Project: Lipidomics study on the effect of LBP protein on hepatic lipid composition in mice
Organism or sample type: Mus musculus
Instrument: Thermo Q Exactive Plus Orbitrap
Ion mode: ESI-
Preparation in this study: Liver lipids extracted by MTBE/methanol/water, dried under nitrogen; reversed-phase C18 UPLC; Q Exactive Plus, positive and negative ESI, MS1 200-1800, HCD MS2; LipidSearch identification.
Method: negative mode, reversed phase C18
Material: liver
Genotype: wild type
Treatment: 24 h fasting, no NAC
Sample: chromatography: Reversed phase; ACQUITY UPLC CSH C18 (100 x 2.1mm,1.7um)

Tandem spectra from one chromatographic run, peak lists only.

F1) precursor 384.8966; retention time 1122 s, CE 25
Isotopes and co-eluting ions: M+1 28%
95.973 : 35
129.975 : 50
227.114 : 100
246.276 : 35
248.920 : 41
301.206 : 55

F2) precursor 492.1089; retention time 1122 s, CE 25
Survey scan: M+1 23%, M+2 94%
220.853 : 22
456.132 : 100
492.109 : 45

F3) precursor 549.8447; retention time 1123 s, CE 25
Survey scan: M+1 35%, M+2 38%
82.034 : 92
97.540 : 85
101.243 : 83
164.844 : 100
380.088 : 100

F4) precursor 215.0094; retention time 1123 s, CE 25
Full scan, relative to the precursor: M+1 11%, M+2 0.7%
182.859 : 1
215.009 : 100

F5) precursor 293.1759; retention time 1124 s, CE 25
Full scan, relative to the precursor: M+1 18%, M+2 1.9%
193.159 : 17
208.064 : 14
220.146 : 18
221.154 : 72
236.105 : 100
249.185 : 11
293.178 : 73

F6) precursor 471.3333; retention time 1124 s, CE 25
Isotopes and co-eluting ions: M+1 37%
92.953 : 51
113.023 : 100
234.994 : 66
237.220 : 53
255.299 : 60

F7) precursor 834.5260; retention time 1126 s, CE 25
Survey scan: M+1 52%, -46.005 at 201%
226.998 : 85
227.020 : 68
277.218 : 52
283.265 : 98
301.209 : 85
301.242 : 65
303.233 : 100
766.527 : 78
812.313 : 56
834.535 : 55

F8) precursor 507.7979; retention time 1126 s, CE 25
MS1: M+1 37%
91.112 : 54
92.035 : 48
102.028 : 50
251.270 : 68
260.882 : 54
301.207 : 100
301.241 : 75
476.159 : 65

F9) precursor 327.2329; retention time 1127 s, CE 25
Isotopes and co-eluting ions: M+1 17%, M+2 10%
75.008 : 40
244.046 : 20
273.722 : 19
283.243 : 100
301.226 : 68

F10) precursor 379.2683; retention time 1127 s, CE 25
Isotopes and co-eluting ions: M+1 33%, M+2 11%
110.944 : 20
176.928 : 21
199.154 : 18
231.103 : 16
247.087 : 20
277.901 : 17
301.213 : 100
353.293 : 18

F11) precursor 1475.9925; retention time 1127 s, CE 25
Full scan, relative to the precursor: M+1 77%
152.996 : 32
279.233 : 100
301.220 : 53
307.267 : 32
415.223 : 44
445.350 : 29
456.943 : 31
484.452 : 28
1032.012 : 32
1475.999 : 37

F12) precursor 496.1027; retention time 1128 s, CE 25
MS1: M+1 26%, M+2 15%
88.898 : 13
126.033 : 8
185.189 : 9
222.850 : 28
224.846 : 21
301.210 : 43
381.146 : 11
458.128 : 100
460.129 : 78
496.104 : 76

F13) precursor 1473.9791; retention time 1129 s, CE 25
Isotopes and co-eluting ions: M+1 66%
139.863 : 28
140.937 : 29
152.995 : 44
196.812 : 35
279.232 : 100
415.227 : 42
1473.969 : 58

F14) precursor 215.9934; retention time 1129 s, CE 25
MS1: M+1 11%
125.872 : 1
144.008 : 2
157.862 : 1
215.993 : 100

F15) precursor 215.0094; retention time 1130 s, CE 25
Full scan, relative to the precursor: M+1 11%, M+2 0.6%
182.860 : 1
215.009 : 100

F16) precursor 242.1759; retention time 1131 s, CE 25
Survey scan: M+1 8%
160.800 : 4
160.841 : 47
162.838 : 45
181.159 : 5
225.149 : 13
242.176 : 100

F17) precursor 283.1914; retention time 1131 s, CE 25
167.189 : 45
189.079 : 52
240.870 : 45
265.181 : 100

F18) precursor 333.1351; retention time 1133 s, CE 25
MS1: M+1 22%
91.883 : 8
133.174 : 8
226.987 : 22
242.823 : 9
265.147 : 100
301.220 : 17

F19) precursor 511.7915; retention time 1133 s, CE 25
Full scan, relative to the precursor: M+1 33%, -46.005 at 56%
149.187 : 43
173.927 : 64
227.276 : 100
301.207 : 77
301.241 : 68
448.920 : 50

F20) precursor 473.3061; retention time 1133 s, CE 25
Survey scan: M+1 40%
78.030 : 11
89.963 : 14
260.178 : 14
356.884 : 14
473.301 : 100

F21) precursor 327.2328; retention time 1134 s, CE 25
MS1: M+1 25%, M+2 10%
75.007 : 21
89.024 : 12
158.868 : 10
229.195 : 11
274.754 : 12
283.245 : 57
301.230 : 39
327.229 : 100

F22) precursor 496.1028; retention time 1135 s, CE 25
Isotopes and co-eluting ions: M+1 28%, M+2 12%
222.850 : 24
224.847 : 18
256.188 : 13
301.210 : 53
315.169 : 11
356.356 : 11
401.737 : 10
458.129 : 100
460.126 : 87
496.104 : 98

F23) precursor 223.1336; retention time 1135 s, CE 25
146.897 : 33
161.885 : 43
162.893 : 85
164.835 : 16
176.836 : 87
179.069 : 12
179.107 : 31
181.123 : 27
190.888 : 61
223.134 : 100

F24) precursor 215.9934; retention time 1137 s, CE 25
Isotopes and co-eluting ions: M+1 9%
125.873 : 1
144.008 : 2
157.862 : 1
215.993 : 100

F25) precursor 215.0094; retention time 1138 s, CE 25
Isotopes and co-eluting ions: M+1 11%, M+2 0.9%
182.859 : 1
215.009 : 100

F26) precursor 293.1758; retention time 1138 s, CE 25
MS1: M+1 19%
193.159 : 17
208.064 : 15
220.146 : 20
221.154 : 75
236.105 : 100
249.186 : 7
293.178 : 77

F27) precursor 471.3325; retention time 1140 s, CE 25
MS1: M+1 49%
89.038 : 75
110.940 : 83
113.023 : 100
213.093 : 79
295.159 : 86

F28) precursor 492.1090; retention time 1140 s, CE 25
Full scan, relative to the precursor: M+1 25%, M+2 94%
220.853 : 20
456.132 : 100
492.108 : 40

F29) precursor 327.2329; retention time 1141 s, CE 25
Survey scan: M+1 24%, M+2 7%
75.008 : 13
82.984 : 12
177.165 : 14
229.196 : 18
232.200 : 12
283.244 : 58
301.225 : 44
327.229 : 100

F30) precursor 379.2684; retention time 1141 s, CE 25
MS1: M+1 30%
81.806 : 66
94.351 : 87
114.182 : 68
134.673 : 87
187.316 : 84
229.082 : 100

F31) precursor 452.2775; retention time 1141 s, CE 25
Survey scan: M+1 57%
114.151 : 32
116.036 : 38
228.053 : 45
228.074 : 47
255.233 : 100
265.148 : 36
301.222 : 52
452.278 : 46

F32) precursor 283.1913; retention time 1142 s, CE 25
186.102 : 59
221.190 : 70
252.713 : 57
265.180 : 100
269.846 : 67

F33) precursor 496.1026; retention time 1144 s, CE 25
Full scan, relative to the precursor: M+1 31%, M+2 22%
216.136 : 11
222.850 : 11
224.848 : 19
226.742 : 29
301.201 : 10
301.236 : 14
401.091 : 11
458.129 : 100
460.129 : 70
496.103 : 75

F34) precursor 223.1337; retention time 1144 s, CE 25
144.894 : 13
146.898 : 25
161.884 : 50
162.893 : 92
176.836 : 59
179.107 : 28
181.124 : 15
190.888 : 56
197.062 : 10
223.133 : 100

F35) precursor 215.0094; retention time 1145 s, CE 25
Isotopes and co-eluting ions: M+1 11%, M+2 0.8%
182.859 : 1
215.009 : 100

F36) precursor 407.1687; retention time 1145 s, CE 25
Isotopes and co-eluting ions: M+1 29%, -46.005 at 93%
77.897 : 47
112.984 : 84
144.894 : 63
301.244 : 100

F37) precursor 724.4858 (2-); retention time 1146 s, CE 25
95.608 : 28
110.935 : 32
227.074 : 98
258.662 : 29
279.234 : 100
301.204 : 33
301.237 : 48
395.131 : 30
687.445 : 31
1096.511 : 32

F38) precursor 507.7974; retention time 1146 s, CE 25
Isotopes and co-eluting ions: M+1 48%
101.005 : 85
168.037 : 88
261.740 : 90
275.985 : 91
280.157 : 100
380.328 : 93

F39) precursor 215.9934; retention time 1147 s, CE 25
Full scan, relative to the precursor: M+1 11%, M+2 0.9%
125.872 : 1
144.008 : 2
157.863 : 1
215.993 : 100

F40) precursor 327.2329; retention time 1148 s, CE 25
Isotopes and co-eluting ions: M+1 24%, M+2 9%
108.101 : 14
142.908 : 13
283.244 : 76
301.230 : 39
327.228 : 100

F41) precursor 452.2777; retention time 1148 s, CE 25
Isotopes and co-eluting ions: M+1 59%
140.965 : 33
255.234 : 100
265.147 : 41
265.220 : 38
301.227 : 43
313.762 : 31

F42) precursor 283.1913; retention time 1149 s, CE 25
117.044 : 50
173.094 : 47
221.190 : 83
239.201 : 65
265.181 : 100

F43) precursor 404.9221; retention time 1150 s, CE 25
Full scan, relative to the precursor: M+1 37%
202.929 : 100
227.202 : 31
227.223 : 57
300.877 : 37
301.217 : 59
333.386 : 35

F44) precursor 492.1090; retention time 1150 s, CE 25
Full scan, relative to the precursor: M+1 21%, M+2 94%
220.853 : 22
456.133 : 100
492.108 : 48

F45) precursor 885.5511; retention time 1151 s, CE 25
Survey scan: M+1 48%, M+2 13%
110.932 : 17
120.942 : 14
197.218 : 22
200.964 : 15
231.106 : 15
241.011 : 23
885.560 : 100

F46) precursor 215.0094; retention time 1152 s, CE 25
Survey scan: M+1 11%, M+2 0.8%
182.858 : 1
215.009 : 100

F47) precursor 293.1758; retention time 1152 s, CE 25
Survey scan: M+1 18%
193.159 : 19
208.064 : 13
220.146 : 18
221.154 : 73
227.091 : 4
236.105 : 100
249.186 : 10
293.178 : 76

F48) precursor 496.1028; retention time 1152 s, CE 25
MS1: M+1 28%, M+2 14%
190.964 : 11
222.850 : 15
301.222 : 30
458.130 : 100
460.127 : 61
496.102 : 95

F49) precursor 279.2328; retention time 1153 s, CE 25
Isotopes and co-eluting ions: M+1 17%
194.048 : 2
279.233 : 100

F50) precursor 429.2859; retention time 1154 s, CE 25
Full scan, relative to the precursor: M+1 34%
83.049 : 72
99.008 : 100
110.941 : 62
397.048 : 56
429.282 : 59

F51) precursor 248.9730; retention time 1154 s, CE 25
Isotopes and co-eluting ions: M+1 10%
112.985 : 1
248.973 : 100

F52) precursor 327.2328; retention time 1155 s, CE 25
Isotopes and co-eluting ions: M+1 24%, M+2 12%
75.008 : 13
134.902 : 10
176.101 : 10
177.165 : 11
281.245 : 11
283.244 : 64
301.215 : 32
327.230 : 100

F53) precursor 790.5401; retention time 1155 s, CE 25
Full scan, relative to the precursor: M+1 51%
255.236 : 16
260.819 : 10
263.828 : 10
283.272 : 54
289.796 : 11
301.224 : 38
327.233 : 100
480.305 : 13
616.284 : 10
790.531 : 59

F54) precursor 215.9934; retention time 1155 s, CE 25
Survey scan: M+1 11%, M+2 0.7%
144.008 : 2
157.862 : 1
215.993 : 100

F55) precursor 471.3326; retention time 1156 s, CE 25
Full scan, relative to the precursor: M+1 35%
97.065 : 46
113.024 : 55
144.899 : 36
226.067 : 38
227.012 : 100
243.124 : 35
301.229 : 68
316.352 : 40
359.357 : 39

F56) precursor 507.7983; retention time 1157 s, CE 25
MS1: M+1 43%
76.064 : 93
80.643 : 77
98.265 : 81
229.415 : 90
233.462 : 89
301.230 : 100

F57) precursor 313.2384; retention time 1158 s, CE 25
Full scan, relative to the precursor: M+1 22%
75.008 : 100
229.960 : 5
255.233 : 34
269.214 : 12
280.918 : 15
281.921 : 4
313.239 : 69

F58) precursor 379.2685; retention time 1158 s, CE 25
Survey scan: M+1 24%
166.837 : 35
235.092 : 39
301.220 : 100

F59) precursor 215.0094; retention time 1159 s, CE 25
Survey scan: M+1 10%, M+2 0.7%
182.859 : 1
215.009 : 100

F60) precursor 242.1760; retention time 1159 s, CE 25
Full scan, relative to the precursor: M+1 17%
160.842 : 46
162.838 : 40
225.149 : 13
226.747 : 17
242.176 : 100

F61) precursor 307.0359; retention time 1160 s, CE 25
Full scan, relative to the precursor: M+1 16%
102.956 : 20
169.200 : 8
307.036 : 100

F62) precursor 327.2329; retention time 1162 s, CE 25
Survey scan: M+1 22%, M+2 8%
75.007 : 34
229.196 : 23
283.244 : 100
301.198 : 23
301.235 : 46
320.677 : 26

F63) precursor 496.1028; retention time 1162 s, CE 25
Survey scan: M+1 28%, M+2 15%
198.977 : 10
222.849 : 31
224.847 : 15
274.039 : 10
301.219 : 30
370.367 : 10
458.129 : 100
460.129 : 76
470.755 : 10
496.103 : 93

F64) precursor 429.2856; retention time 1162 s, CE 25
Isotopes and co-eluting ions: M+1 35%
99.008 : 81
118.061 : 37
155.022 : 41
195.901 : 37
301.225 : 100
319.868 : 40
378.962 : 36

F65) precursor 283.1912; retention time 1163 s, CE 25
130.060 : 33
239.201 : 44
240.868 : 41
265.181 : 100

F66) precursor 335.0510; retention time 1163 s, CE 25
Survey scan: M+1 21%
244.823 : 46
265.049 : 76
274.891 : 12
301.204 : 13
335.052 : 100

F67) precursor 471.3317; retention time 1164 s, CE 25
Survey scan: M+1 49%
105.031 : 41
116.027 : 44
168.039 : 41
189.985 : 37
227.039 : 100
301.210 : 75
388.119 : 46
422.172 : 39

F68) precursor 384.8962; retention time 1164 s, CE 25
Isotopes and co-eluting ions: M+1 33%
112.985 : 56
129.974 : 82
227.068 : 89
227.092 : 100
301.218 : 99

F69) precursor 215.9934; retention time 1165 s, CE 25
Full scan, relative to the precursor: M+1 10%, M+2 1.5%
125.873 : 1
144.008 : 2
157.862 : 1
215.993 : 100

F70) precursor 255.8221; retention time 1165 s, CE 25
219.845 : 100
255.822 : 7

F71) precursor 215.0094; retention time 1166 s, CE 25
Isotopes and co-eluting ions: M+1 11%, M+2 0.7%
182.859 : 2
215.009 : 100

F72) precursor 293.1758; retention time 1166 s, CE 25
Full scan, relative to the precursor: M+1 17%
193.159 : 16
208.064 : 11
220.146 : 19
221.154 : 75
236.105 : 100
249.185 : 10
293.178 : 69

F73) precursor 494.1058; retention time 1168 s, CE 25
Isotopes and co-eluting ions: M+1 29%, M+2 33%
220.852 : 10
222.849 : 19
456.132 : 48
458.129 : 100
494.106 : 71

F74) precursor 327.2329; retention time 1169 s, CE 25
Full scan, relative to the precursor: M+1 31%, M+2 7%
75.007 : 25
128.923 : 12
144.897 : 17
189.079 : 11
283.243 : 48
301.227 : 40
327.229 : 100

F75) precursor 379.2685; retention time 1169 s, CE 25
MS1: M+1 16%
94.900 : 33
94.913 : 37
110.938 : 40
197.221 : 51
301.210 : 100
337.132 : 42

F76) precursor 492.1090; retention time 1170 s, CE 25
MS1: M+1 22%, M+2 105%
220.853 : 23
456.133 : 100
492.109 : 41

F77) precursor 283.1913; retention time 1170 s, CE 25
236.751 : 51
239.202 : 90
240.868 : 66
265.181 : 100

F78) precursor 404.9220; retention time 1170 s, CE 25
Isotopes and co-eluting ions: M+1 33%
87.890 : 28
110.932 : 34
115.921 : 24
202.928 : 70
301.230 : 100
306.105 : 31
347.291 : 28

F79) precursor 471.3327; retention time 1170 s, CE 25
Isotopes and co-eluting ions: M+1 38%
228.354 : 100
301.223 : 80

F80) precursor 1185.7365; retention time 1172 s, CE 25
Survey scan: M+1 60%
78.958 : 48
110.935 : 29
152.995 : 100
279.233 : 69
301.220 : 96
415.225 : 40
433.237 : 46
565.269 : 31
627.559 : 32
1185.741 : 67

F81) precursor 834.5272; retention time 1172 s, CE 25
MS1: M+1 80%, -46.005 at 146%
92.084 : 29
140.890 : 31
283.265 : 73
301.227 : 43
303.234 : 100
341.701 : 36
527.110 : 32
747.490 : 67
754.570 : 34

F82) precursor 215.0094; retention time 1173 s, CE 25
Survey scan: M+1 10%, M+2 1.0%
182.859 : 1
215.009 : 100

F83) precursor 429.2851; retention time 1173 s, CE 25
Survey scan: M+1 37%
83.049 : 60
93.015 : 54
96.860 : 50
99.007 : 100
118.111 : 52
227.099 : 49
283.206 : 49
301.232 : 91
324.916 : 54
429.280 : 65

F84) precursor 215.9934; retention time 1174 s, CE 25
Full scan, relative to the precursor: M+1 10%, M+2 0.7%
125.872 : 1
144.008 : 2
157.862 : 1
172.004 : 1
215.993 : 100

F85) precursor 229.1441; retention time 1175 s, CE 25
77.056 : 7
92.927 : 18
167.142 : 11
181.897 : 7
185.895 : 6
211.133 : 13
229.143 : 100

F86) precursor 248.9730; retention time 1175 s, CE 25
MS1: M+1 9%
112.984 : 1
248.973 : 100

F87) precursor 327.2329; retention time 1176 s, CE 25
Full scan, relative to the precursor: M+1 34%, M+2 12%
75.008 : 21
110.933 : 12
283.242 : 54
301.218 : 38
327.229 : 100

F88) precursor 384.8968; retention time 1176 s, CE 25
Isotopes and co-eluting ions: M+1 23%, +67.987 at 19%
79.003 : 30
112.985 : 57
129.975 : 81
227.042 : 100
301.210 : 54
301.243 : 34
369.911 : 33

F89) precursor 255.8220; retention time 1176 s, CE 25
219.845 : 100
255.822 : 7

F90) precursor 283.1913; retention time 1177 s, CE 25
79.999 : 35
92.049 : 34
109.065 : 38
121.081 : 35
147.011 : 40
221.191 : 49
239.202 : 100
240.870 : 39
265.182 : 75

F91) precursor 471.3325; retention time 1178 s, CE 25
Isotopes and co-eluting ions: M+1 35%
107.935 : 24
113.024 : 43
174.993 : 29
255.233 : 24
301.219 : 100
344.938 : 30

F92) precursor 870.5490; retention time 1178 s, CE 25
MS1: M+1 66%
110.941 : 48
112.985 : 62
165.035 : 57
227.164 : 100
301.198 : 67
301.235 : 77
564.559 : 61
674.370 : 61
734.487 : 56
782.611 : 52

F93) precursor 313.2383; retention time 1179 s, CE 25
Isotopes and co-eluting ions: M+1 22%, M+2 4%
75.008 : 100
190.140 : 4
230.024 : 5
255.233 : 31
269.210 : 8
280.917 : 10
281.920 : 6
313.239 : 62

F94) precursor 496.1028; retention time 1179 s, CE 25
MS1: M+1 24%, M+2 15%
222.850 : 27
224.846 : 14
230.222 : 9
230.856 : 13
244.011 : 8
370.137 : 9
458.129 : 100
460.129 : 73
496.102 : 88

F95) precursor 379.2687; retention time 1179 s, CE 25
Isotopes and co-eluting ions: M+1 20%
208.022 : 32
267.209 : 32
301.230 : 100
302.888 : 34
357.259 : 36

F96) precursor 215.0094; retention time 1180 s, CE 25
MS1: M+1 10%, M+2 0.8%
182.859 : 2
215.009 : 100

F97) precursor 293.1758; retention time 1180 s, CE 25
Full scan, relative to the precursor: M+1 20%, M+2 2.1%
193.159 : 16
208.064 : 13
220.147 : 18
221.154 : 73
236.105 : 100
249.187 : 8
293.178 : 82

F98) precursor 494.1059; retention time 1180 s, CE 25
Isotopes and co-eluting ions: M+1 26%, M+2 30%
220.853 : 12
222.850 : 20
226.744 : 10
301.228 : 6
456.132 : 43
458.130 : 100
494.107 : 63

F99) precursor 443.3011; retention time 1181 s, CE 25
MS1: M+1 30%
113.023 : 100
119.946 : 34
191.003 : 30
238.023 : 44
246.099 : 44
301.232 : 48

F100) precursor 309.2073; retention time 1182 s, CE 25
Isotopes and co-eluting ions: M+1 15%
149.097 : 79
222.849 : 38
278.916 : 58
293.212 : 100
301.215 : 31
